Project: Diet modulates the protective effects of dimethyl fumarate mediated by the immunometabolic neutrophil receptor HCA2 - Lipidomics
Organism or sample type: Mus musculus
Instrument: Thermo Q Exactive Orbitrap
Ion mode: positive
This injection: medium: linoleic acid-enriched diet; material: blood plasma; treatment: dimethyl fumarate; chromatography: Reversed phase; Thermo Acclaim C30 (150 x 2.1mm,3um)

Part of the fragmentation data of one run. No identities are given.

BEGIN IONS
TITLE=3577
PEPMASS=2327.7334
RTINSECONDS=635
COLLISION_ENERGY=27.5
184.074 100
246.672 7
599.503 30
673.635 11
723.501 13
782.567 27
1023.758 12
END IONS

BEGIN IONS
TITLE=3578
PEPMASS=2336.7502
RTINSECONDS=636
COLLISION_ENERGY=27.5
184.074 100
187.181 15
307.779 16
344.010 21
427.318 20
599.501 41
782.572 38
999.164 27
1657.008 31
END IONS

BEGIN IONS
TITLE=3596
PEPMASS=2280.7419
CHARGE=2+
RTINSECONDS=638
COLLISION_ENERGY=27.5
760.588 100
761.591 25
774.604 5
1520.171 25
1521.175 16
END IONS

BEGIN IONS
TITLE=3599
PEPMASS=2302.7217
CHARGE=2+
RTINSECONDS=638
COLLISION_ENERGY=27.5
577.520 12
599.503 47
600.507 9
723.496 53
724.500 12
760.588 3
774.606 4
782.569 100
783.573 25
1542.158 11
1543.163 6
END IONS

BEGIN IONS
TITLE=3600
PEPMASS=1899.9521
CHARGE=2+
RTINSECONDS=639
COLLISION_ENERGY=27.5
760.588 100
761.592 30
762.597 4
774.603 4
1520.168 22
1521.170 15
1522.157 4
END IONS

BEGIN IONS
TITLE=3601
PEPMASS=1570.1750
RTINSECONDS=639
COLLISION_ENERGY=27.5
146.982 5
184.074 100
END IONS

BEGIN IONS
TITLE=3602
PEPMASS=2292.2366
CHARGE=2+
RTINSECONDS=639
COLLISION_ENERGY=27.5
577.517 7
578.524 4
599.502 35
600.506 11
723.497 42
724.501 14
760.588 38
761.594 13
762.599 3
774.605 7
782.422 4
782.569 100
783.573 35
784.583 7
1520.186 8
1521.168 6
1542.140 14
1543.135 9
1544.144 3
END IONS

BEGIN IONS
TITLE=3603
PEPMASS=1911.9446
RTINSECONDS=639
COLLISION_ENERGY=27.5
146.982 11
184.074 100
185.078 4
198.090 7
577.520 8
599.502 26
600.506 7
723.495 18
724.504 5
760.588 8
782.570 23
783.572 7
END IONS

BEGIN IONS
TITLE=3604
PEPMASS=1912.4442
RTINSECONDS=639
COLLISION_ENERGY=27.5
146.982 11
184.074 100
185.077 5
198.090 6
577.521 7
599.502 19
600.508 8
723.496 15
724.498 6
760.590 7
782.569 20
783.573 10
END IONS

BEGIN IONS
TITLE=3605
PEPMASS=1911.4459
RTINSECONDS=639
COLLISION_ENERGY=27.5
146.982 14
184.074 100
198.090 7
577.521 8
599.503 29
600.510 4
723.497 19
724.501 4
760.588 9
782.568 28
783.570 5
END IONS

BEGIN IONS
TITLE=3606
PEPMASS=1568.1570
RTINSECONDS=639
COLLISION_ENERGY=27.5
146.982 100
184.074 76
191.546 4
198.089 8
200.476 4
250.705 4
276.241 4
304.763 5
352.055 4
408.429 5
467.252 5
577.521 31
582.423 5
599.503 74
603.540 19
608.442 5
625.518 88
723.496 47
749.515 43
782.571 47
784.275 6
808.587 38
END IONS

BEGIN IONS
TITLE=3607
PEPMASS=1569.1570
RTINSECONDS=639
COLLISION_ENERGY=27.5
146.982 91
184.074 100
198.089 10
467.256 7
577.525 15
578.524 10
599.503 49
600.507 31
603.532 18
604.539 13
625.516 48
626.524 27
723.498 31
724.502 19
749.511 22
750.509 24
782.570 22
783.574 16
808.581 22
809.590 22
1192.868 6
1341.507 5
END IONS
